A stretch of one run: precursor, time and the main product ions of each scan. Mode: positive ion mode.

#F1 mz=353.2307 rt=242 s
95.0870 4
114.0696 4
119.0531 6
139.0758 3
161.0654 4
161.1311 3
183.1044 4
185.1355 8
213.1587 5
231.1733 4
233.1458 3
240.1855 3
240.9817 3
245.1857 4
268.9698 7
269.9277 3
275.2047 4
279.1523 5
295.8630 4
306.0727 4
311.2811 5
316.8540 4
317.0878 3
322.0347 4
333.1475 3
337.0268 6
338.2598 4
342.0346 6
343.1641 6
344.1693 3
345.7107 4
348.0003 3
353.2302 100

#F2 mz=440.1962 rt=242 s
115.0655 10
116.0605 10
128.0672 8
145.0280 17
156.0561 8
169.1031 9
177.0183 13
177.0568 100
219.0783 11
231.1584 11
257.3169 13
267.0901 9
276.1825 9
279.0618 8
287.1172 8
288.0349 7
291.0426 8
293.1013 9
297.0710 8
307.0954 8
312.9183 8
313.8826 10
319.0595 12
325.1053 12
326.1088 7
351.1780 8
352.1112 10
355.1904 7
364.3789 8
377.2078 12
381.2405 8
389.8682 8
392.1246 7
397.9979 8
416.0007 11
424.2279 7

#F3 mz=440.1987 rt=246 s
115.0531 5
115.0876 5
135.0546 4
137.0230 5
145.0279 17
147.1034 4
149.0583 9
162.9979 5
177.0187 4
177.0547 100
178.0579 15
194.0752 4
197.0134 7
197.0917 4
202.0618 9
220.0082 4
233.0616 4
265.0819 6
291.1323 10
292.0681 10
293.0757 4
307.0916 4
308.0721 5
309.2567 5
310.0892 4
311.0923 5
317.0887 4
320.2458 6
325.1008 9
351.0392 4
351.0778 7
352.0866 4
375.9918 4
380.2511 6
403.2013 6
426.0847 4

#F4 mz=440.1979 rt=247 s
86.0980 5
114.9932 4
130.0777 4
133.0998 6
135.0402 5
145.0278 10
147.0470 5
149.0610 4
150.0624 4
151.0723 5
177.0536 100
178.0577 29
179.0627 5
186.0840 6
187.0786 5
201.0534 5
202.0711 5
238.1025 5
268.9874 4
279.2285 5
290.2267 6
291.1186 5
292.0804 5
301.2730 5
308.0688 12
309.0703 8
318.1254 6
322.0839 4
322.1436 5
325.1089 10
351.0815 11
367.0988 6
375.2393 6
395.2484 6
402.7577 5
430.1354 4

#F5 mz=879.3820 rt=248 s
145.0312 29
149.0680 12
149.0968 15
177.0565 59
178.0598 23
186.0346 11
200.0391 10
225.1398 12
255.1120 10
308.0658 19
316.3697 9
318.0524 9
351.1010 23
351.2009 11
364.1231 9
408.0956 11
422.1653 21
426.5132 9
439.1903 60
474.6754 13
483.5838 9
498.0602 9
527.2762 10
544.4308 11
572.0732 9
606.2370 13
615.3354 11
632.3169 12
656.3616 11
695.2075 9
703.3367 37
704.3320 10
704.3990 13
783.8096 11
847.6962 11
879.3742 100

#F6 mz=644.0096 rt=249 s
89.0571 8
117.9978 11
130.9486 8
155.1001 10
165.1378 11
177.1104 8
178.0478 9
187.1201 8
188.1019 9
190.0504 8
190.1185 9
212.1262 10
251.0095 10
265.1645 10
274.9372 8
352.0916 11
355.2499 8
369.1915 10
417.1613 9
428.0031 9
483.3734 8
520.6926 8
522.0211 9
527.2850 9
531.9119 8
546.2437 9
556.2341 12
559.1735 11
577.2902 8
601.3451 11
604.9824 10
611.1160 10
617.0394 12
617.3266 12
632.7634 9
644.0122 100

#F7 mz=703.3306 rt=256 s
124.0796 8
133.0854 14
188.1047 15
190.1320 10
204.7750 15
219.1754 14
280.1501 12
310.0324 9
310.8773 10
336.1458 14
343.1686 19
371.0753 9
381.1374 34
382.1573 19
391.2101 11
402.9780 10
411.1517 9
453.1708 25
454.1732 25
455.1806 35
456.1985 16
467.2522 9
497.7703 9
508.2790 9
530.1366 9
578.2507 42
579.2463 23
587.2993 10
588.0597 11
591.3157 11
592.3210 16
593.6166 9
601.9223 11
644.0139 60
680.6992 9
703.3328 100

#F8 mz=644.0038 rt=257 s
147.0449 11
167.0700 6
170.9880 8
177.0548 16
186.0129 6
190.0932 9
210.1195 7
212.1124 7
232.1590 9
243.1509 9
262.1251 7
266.2114 8
271.0963 7
287.1100 7
304.1367 7
323.8362 7
340.2060 9
345.9257 7
355.2772 8
365.1255 7
385.2244 6
427.9976 6
471.9171 7
509.1493 7
509.2218 7
519.9995 7
540.9985 6
578.9703 8
589.0003 11
601.9967 8
622.3679 9
641.0068 15
641.3045 18
641.8516 8
642.3610 7
644.0128 100

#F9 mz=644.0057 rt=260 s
80.0549 12
87.0477 7
89.0600 9
99.0661 5
102.0677 6
110.0695 5
144.0749 6
146.0901 8
168.1076 6
177.1102 16
190.0514 6
210.1175 10
262.0372 10
288.1149 5
288.3511 5
329.1144 5
329.3941 5
352.1722 6
353.1266 5
365.1579 5
369.0150 5
397.2138 5
409.2408 6
437.0234 5
443.9929 5
459.2057 5
470.2439 6
506.0936 5
507.7250 5
512.9428 6
530.1264 5
569.2938 6
588.6071 7
602.0258 5
611.2606 6
644.0098 100

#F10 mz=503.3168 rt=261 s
85.0843 10
107.0841 14
149.0597 13
162.0046 14
173.0763 8
182.1296 9
209.0088 8
232.0714 11
236.1190 10
283.1185 10
293.2072 9
311.1219 14
331.0081 8
366.0476 14
391.8351 8
395.0349 8
400.2136 11
403.4470 10
407.4579 8
408.2382 10
416.2463 9
427.1552 13
431.5119 9
439.1755 12
440.0382 10
442.0288 8
456.9296 9
456.9736 10
460.1641 8
462.7153 12
474.4590 13
500.2830 11
500.3744 8
501.0976 18
501.3597 20
503.3235 100

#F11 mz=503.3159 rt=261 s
109.0983 6
117.0907 10
124.0820 11
131.0689 8
140.0645 7
198.9836 8
201.1022 6
227.0209 9
232.1023 9
232.9366 9
242.1363 6
243.9810 7
294.8353 13
295.1091 8
305.0106 9
313.2024 7
316.9484 6
325.1049 7
344.0096 7
354.8422 11
362.9601 9
394.8981 12
398.0963 9
402.0228 9
404.0665 7
418.0453 9
421.1008 9
431.4940 8
435.1693 9
455.1906 10
465.2274 7
476.9590 7
484.1258 10
492.8782 11
500.3674 8
503.3207 100

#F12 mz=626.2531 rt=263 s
177.0553 2
182.9655 3
243.9401 3
245.9370 4
246.9236 3
269.9356 2
274.9374 3
290.9354 4
414.9907 3
416.9645 2
475.9958 2
476.9900 3
478.9834 3
540.0061 3
541.0098 11
558.0149 4
559.0311 2
622.0272 8
622.9266 3
623.0323 100
624.0334 24

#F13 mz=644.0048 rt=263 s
102.0674 6
133.0883 8
147.0700 6
155.0383 5
177.0556 10
181.0456 5
200.8976 6
201.0674 10
225.0091 6
231.0800 6
251.1068 6
265.0817 5
292.1478 6
321.2383 5
356.1253 6
451.4178 7
456.1880 6
457.2380 7
469.0279 5
477.2367 5
482.4240 7
483.0068 7
498.0606 5
504.2119 5
513.0273 7
527.1235 6
531.1823 9
555.3089 6
559.6999 6
562.1003 6
563.6418 6
598.3329 7
602.0187 11
636.0496 7
640.9965 10
644.0107 100

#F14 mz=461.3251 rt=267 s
125.0812 6
129.0878 7
138.0956 7
173.1180 5
179.0148 6
194.9224 6
195.0284 5
209.0500 6
212.9195 5
216.1814 7
239.1490 6
241.0089 6
265.1567 5
283.1786 5
290.1412 7
301.1534 5
315.1725 7
320.2676 5
322.2719 6
335.0932 7
336.1530 10
370.8251 6
387.1894 4
391.2036 4
395.0167 5
395.2083 5
398.8108 5
399.0687 7
411.1820 5
412.2744 4
417.7961 6
433.5009 5
444.0170 6
445.7002 6
459.2488 6
461.3191 100

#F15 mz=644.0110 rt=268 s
131.0866 7
131.9753 5
133.0867 7
146.1023 10
147.0471 11
155.0219 9
174.1351 6
177.0521 11
195.0782 6
247.1239 7
253.0787 5
258.0876 8
263.1156 6
265.1506 6
291.7460 7
294.2206 8
306.8818 8
310.0861 6
338.2106 6
353.0876 6
358.1250 10
410.3325 6
432.8373 6
480.1843 7
505.5387 6
505.5796 6
559.3183 11
577.7819 6
581.0700 7
582.0115 7
602.0249 11
607.3240 6
634.7675 7
640.9960 7
641.6985 8
644.0163 100

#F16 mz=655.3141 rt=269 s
86.0963 22
116.9173 9
118.0599 10
136.0730 18
146.0351 12
146.0623 27
174.0248 10
177.0146 11
177.0675 17
178.0648 12
180.0733 9
188.1075 11
209.0752 14
216.0817 13
216.1114 21
245.1411 9
260.1477 10
272.8294 9
282.1107 10
303.0222 10
317.0706 10
329.6649 10
343.1273 11
369.7282 13
383.9953 11
421.3665 11
440.2184 100
441.2226 45
523.7253 13
574.1689 10
591.0148 11
601.2931 9
609.2866 9
621.7852 10
622.0267 17
655.3223 14

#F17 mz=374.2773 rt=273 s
119.0843 3
133.1008 2
145.1012 6
147.1178 3
157.1013 3
159.1180 7
161.1334 2
171.1175 3
173.1334 3
185.1331 4
187.1467 2
197.1325 2
199.1487 6
213.1638 9
227.1447 3
227.1805 4
239.1802 8
245.1530 9
247.1722 2
254.2033 7
255.2091 2
273.1854 5
319.2442 2
337.2539 5
355.2637 100
356.2673 25
357.2697 3
374.2763 10

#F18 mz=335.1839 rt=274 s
96.9195 5
99.9859 5
111.1194 6
115.0385 5
119.9015 6
134.0304 5
141.0895 5
194.1096 4
233.1354 5
258.9797 3
271.0338 4
289.3214 5
289.9313 4
292.1570 5
297.2404 3
302.0598 4
305.1460 5
309.1118 3
313.0291 3
333.2064 3
335.1829 100

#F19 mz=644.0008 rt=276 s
129.0704 48
164.0376 54
207.0762 56
232.8871 48
241.1301 60
271.9418 48
277.0259 54
280.2678 56
283.1157 48
315.1037 56
321.2401 46
327.1541 70
333.1374 56
395.7147 54
404.0942 70
410.0539 52
432.8934 64
439.6809 52
441.5166 100
460.1486 58
484.5233 48
530.3319 68
531.5418 62
532.0008 64
547.5214 48
548.0392 60
561.0331 56
564.1912 60
564.5143 56
573.2615 60
577.0153 48
583.0282 46
584.9175 46
603.9946 46
627.2222 86
638.2568 56

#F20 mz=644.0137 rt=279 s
124.0357 7
129.0582 6
131.0752 7
140.0620 8
147.0209 7
147.0439 6
175.0930 5
183.0421 5
211.0790 7
237.0722 7
245.1077 5
259.0088 8
261.1284 11
309.0257 6
333.1175 5
335.0820 6
353.3005 5
375.0140 5
394.1917 6
402.0971 7
444.9666 5
454.1234 6
495.7529 7
516.6591 5
527.1831 7
561.0897 6
577.7383 6
581.5045 9
583.2474 5
598.0047 8
598.1785 6
618.0889 6
641.0063 10
641.3988 8
641.6754 7
644.0109 100

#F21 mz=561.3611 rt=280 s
144.9272 7
159.1158 7
170.1002 9
179.0825 7
183.1156 7
215.1636 7
258.1253 6
300.0533 8
301.2192 8
312.2794 8
318.0783 9
331.2196 6
365.1964 6
365.2506 7
365.2848 8
382.9928 8
394.2109 8
396.1670 8
407.0990 9
413.2336 6
414.2619 7
415.7334 7
430.2852 9
438.1820 7
457.7242 7
457.9333 6
462.3172 7
494.8987 11
495.2704 11
497.7160 7
525.3577 7
538.4981 11
543.1557 10
558.2526 10
559.2881 11
561.3645 100

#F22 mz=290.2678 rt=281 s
84.9593 6
88.0368 7
91.0566 8
106.0887 7
117.0411 7
133.1013 6
151.1092 5
186.9909 6
206.1326 6
207.0144 7
228.9361 6
239.0170 6
242.2470 19
244.0058 6
246.1573 10
249.0253 11
257.0378 6
260.1416 7
264.9627 7
275.1376 7
279.1568 9
288.0595 7
288.1938 8
290.2664 100

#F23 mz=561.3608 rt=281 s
116.0720 9
122.0786 7
133.0981 7
137.1382 10
139.1464 7
162.0502 8
163.0744 10
199.0819 9
200.8988 9
201.1555 7
279.0495 8
294.9272 9
319.0098 11
335.1459 8
341.1479 8
361.1040 17
361.3890 8
368.3528 7
369.1693 7
392.2317 8
403.9762 8
408.3736 7
411.0333 8
419.7452 7
450.1922 9
458.9982 9
461.2356 7
476.1705 8
478.1015 8
503.1942 7
515.0583 9
519.3198 10
528.1345 9
528.4836 13
559.2634 8
561.3611 100

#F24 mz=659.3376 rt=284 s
87.0414 10
149.0257 9
159.0185 10
186.0497 8
209.0045 10
213.1598 10
257.0446 9
278.0521 8
304.0796 10
307.9521 12
308.0386 9
321.0394 13
337.1960 9
385.0576 8
399.1187 8
441.1702 14
516.2534 9
521.2381 8
525.6868 10
554.9628 10
561.0891 9
563.1685 8
569.0379 8
573.2750 10
584.9955 13
596.1794 8
598.4723 8
612.0013 8
634.8912 9
644.2680 8
647.3053 9
650.0062 9
657.1897 9
657.2557 8
657.3230 83
659.3352 100

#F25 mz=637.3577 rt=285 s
83.0504 13
86.0948 29
119.0654 7
120.0816 8
124.0840 6
146.0595 36
168.1355 12
196.1315 13
197.1348 7
198.1480 10
199.1035 5
231.1461 7
256.9758 8
259.1421 29
272.1506 9
275.1424 12
276.1375 5
295.1670 7
321.1433 7
343.2019 11
395.2075 6
422.1132 6
440.1589 7
440.2196 100
441.2223 52
442.2209 8
456.2428 6
456.2767 5
457.2935 6
518.5125 6
605.6519 7
616.5098 6
634.2552 6
635.3509 24
635.4165 6
637.3558 48

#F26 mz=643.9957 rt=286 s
123.1190 56
134.0990 69
136.9236 69
139.0175 77
158.9244 74
162.0627 100
172.0648 62
177.0529 62
224.9341 69
229.0540 69
241.1919 62
256.1019 72
271.0407 62
276.1393 56
313.1790 54
351.9555 64
376.1495 54
419.8208 95
437.4676 67
460.5543 90
477.2329 51
483.3013 56
511.2496 62
547.0502 74
547.1038 97
562.0136 56
563.1896 51
575.0378 51
578.0381 59
578.9529 56
603.0490 54
607.2712 54
610.2750 59
623.3807 62
634.6796 51
642.3151 92

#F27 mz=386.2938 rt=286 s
79.0043 4
81.0686 7
95.0865 7
104.0163 3
109.0983 11
124.0226 3
124.1148 3
157.1359 6
185.0469 4
205.1913 4
207.0612 5
208.0581 4
219.0023 4
236.9280 3
277.2011 3
289.9578 6
303.0408 5
314.2211 5
319.6804 4
325.9261 4
335.2140 3
337.2041 3
338.8816 5
339.1785 4
340.2239 3
346.0086 6
353.2387 4
354.0002 6
364.9429 3
366.0293 4
367.2961 3
368.1172 4
377.2148 8
379.1696 3
384.2791 4
386.2888 100

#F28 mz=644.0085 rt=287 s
109.1026 4
117.9956 5
152.0678 5
177.1617 4
208.1267 5
256.8683 6
264.9849 5
268.9813 9
279.0404 5
306.8513 5
312.1297 6
317.0023 5
361.0585 7
379.0968 7
395.7533 4
395.9662 4
420.0540 6
420.9548 6
422.0028 7
424.9832 4
428.0813 5
431.3527 5
483.2069 5
483.2509 6
518.4651 4
533.0675 5
536.2015 7
542.3787 4
568.5526 6
583.7000 5
603.9755 4
606.4845 5
636.0093 5
640.9993 12
642.2808 5
644.0153 100

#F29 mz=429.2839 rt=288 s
121.1009 8
130.0820 7
133.0659 6
133.1063 7
151.0738 13
160.9241 9
163.1127 10
191.0158 8
239.0007 8
263.1680 10
280.0486 6
285.0695 12
293.2154 7
298.1287 8
304.1114 7
314.0185 8
315.0451 8
321.1046 16
324.8940 7
341.1539 9
351.0776 9
357.2936 10
381.8683 8
385.2659 7
386.2424 7
387.2359 18
392.0335 9
397.0207 9
400.0865 10
403.0426 7
408.4712 20
410.0801 7
412.2134 13
413.3081 18
414.3172 7
429.2812 100

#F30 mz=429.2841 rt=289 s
85.0583 5
90.9736 6
116.0721 7
133.0588 8
135.1148 5
142.9933 5
173.0945 5
201.1637 5
212.1006 5
245.1885 5
255.2350 5
277.1219 6
291.1980 5
293.2072 7
296.1208 5
297.1147 5
329.1214 7
334.1086 6
334.3088 5
359.1372 5
365.1815 5
370.1144 5
371.8849 5
387.2264 5
393.2489 5
396.9919 6
410.2615 5
411.1995 6
411.2832 6
412.2227 8
413.3039 12
414.2911 7
417.0655 5
420.7574 6
424.9544 5
429.2811 100

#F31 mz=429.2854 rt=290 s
114.1303 7
131.0887 6
136.9178 7
143.0371 11
197.1049 5
198.1423 6
200.1293 5
205.9880 5
212.1524 5
213.1649 9
225.1096 7
258.1121 6
264.1361 6
277.9807 8
293.9722 5
294.2151 5
305.2096 5
306.1442 5
310.1052 5
319.2249 7
330.1364 8
331.1380 5
334.6866 6
338.9951 5
348.6867 8
364.9515 5
365.2208 8
368.2334 7
394.2006 6
412.2924 7
413.2730 9
413.3062 29
414.2872 6
420.1608 6
427.7140 6
429.2828 100

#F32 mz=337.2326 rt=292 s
116.0751 9
136.9329 8
143.0893 11
149.1368 14
176.1536 9
187.0246 10
191.1465 7
193.0728 9
201.1315 8
220.9000 9
225.1465 7
228.9818 11
230.0546 21
237.0272 8
245.1743 8
260.1028 11
269.1337 8
280.0559 8
280.2231 12
281.1645 8
295.1919 6
306.0359 10
307.0576 11
312.9996 9
324.9465 10
326.6815 9
331.1660 9
331.2113 9
331.6593 8
337.2353 100

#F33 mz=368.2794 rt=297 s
84.9505 13
85.0238 12
93.0707 7
97.1053 9
118.9181 5
133.1063 5
144.1011 8
149.0104 15
159.0935 6
174.9520 6
183.9508 8
191.0972 8
195.0946 5
209.0236 8
222.1351 9
225.1018 10
227.9665 8
245.9347 5
247.1236 8
261.9710 6
276.1177 5
281.0871 7
282.7415 9
293.9806 10
297.9896 8
299.9718 7
305.1301 7
311.0216 6
322.1718 12
344.0397 12
349.2909 5
368.2820 100

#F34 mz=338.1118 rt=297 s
99.9836 13
117.9972 9
143.0890 16
185.0155 9
194.9886 14
207.0285 17
222.9461 13
238.1426 18
242.9189 11
246.1005 17
265.0252 13
266.3131 18
289.9637 10
295.0918 11
301.8391 14
302.0848 13
309.1630 11
318.1773 11
321.0751 12
321.2591 13
334.8940 12
336.2104 12
336.2779 9
338.1073 100

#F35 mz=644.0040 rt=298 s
89.0565 8
104.0711 7
123.0855 7
159.1170 7
189.0147 7
254.9244 5
255.1532 7
290.1244 6
293.2184 5
295.1246 6
323.1866 6
330.1239 6
343.1352 7
346.0338 6
352.9375 6
367.0417 10
367.1071 7
386.9132 9
407.3165 6
408.1318 7
445.1841 7
456.2170 5
457.9898 5
476.0380 6
525.0740 7
537.1322 7
548.1144 9
583.0111 6
597.0144 7
600.4782 10
601.2719 6
606.0395 6
606.9808 6
641.0056 13
641.9791 6
644.0135 100

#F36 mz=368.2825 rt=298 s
86.0373 10
109.0644 8
132.0408 11
135.1053 9
136.9178 6
137.0833 7
141.1249 10
147.9543 7
152.9531 10
159.1055 7
181.0416 7
183.0733 9
185.0174 7
203.9786 7
207.9433 7
207.9760 8
214.9933 7
217.1634 10
229.1958 8
230.9339 9
244.9320 9
245.9305 7
251.9213 7
283.0556 7
296.0191 12
296.9346 20
310.2030 7
313.9474 7
315.9938 12
326.7791 9
338.1756 8
346.0521 8
349.1735 8
351.0747 11
359.2503 7
368.2787 100

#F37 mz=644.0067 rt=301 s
85.0669 6
99.9835 6
106.0391 7
121.1041 5
125.0958 7
150.0109 6
165.0018 6
175.0900 5
180.9819 5
197.0055 6
199.0749 5
205.0422 6
212.1357 5
254.9304 6
262.0002 7
297.0144 6
297.1300 5
306.7873 9
311.0826 6
327.0462 5
340.2182 5
342.9474 8
356.0768 5
393.9692 5
394.4692 9
406.1295 6
417.0948 6
441.2673 8
444.2136 7
480.4228 7
513.0063 7
564.5681 9
602.0172 5
612.8655 5
627.3845 6
644.0106 100

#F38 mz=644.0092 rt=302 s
99.9960 7
147.0455 9
162.9213 7
233.0916 8
244.9248 7
273.9481 8
290.0999 9
331.2283 9
346.0346 10
385.0543 8
390.1079 7
408.1676 7
413.1707 9
413.9799 7
420.9555 7
438.2009 9
441.7636 9
454.0053 15
471.0729 12
487.1345 8
526.1200 7
530.1381 10
542.9061 7
562.0126 9
575.0580 9
585.2823 11
593.5546 9
595.0466 12
602.0001 8
603.0143 7
618.3159 9
636.3275 7
640.1423 8
641.2910 8
642.0154 7
644.0124 100

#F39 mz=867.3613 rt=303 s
114.9219 9
194.9741 10
213.1195 8
232.1445 30
270.0337 7
283.0303 7
292.8412 10
310.1248 8
313.0169 8
337.0081 8
348.9352 9
352.8685 8
367.1728 9
371.1985 8
431.0884 8
437.2150 9
453.1136 16
453.1699 100
454.1783 21
454.9608 8
455.1951 9
468.7056 10
481.2754 10
488.1543 9
505.0397 9
539.9731 10
548.9922 10
559.2085 9
639.7598 10
650.8606 10
774.2035 13
789.2689 8
826.3470 11
863.4016 9
864.4370 9
865.8018 11

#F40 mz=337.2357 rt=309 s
117.9965 2
123.0607 2
137.0826 2
159.8058 2
161.0894 2
172.9166 2
181.0353 2
188.0148 1
213.1572 3
220.0113 1
230.9277 2
244.0694 3
262.2233 3
265.1148 1
275.0919 2
289.0494 2
295.1904 2
296.2329 2
297.1192 2
309.0457 2
311.9885 3
313.1251 1
315.0675 3
335.2157 2
337.2334 100

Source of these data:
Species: Homo sapiens
Instrument: impact
Extract: ethanol-water (9:1)
Clinical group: healthy
Material: feces
Time: day 6
Method: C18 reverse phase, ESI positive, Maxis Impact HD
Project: Malawi Legume Study
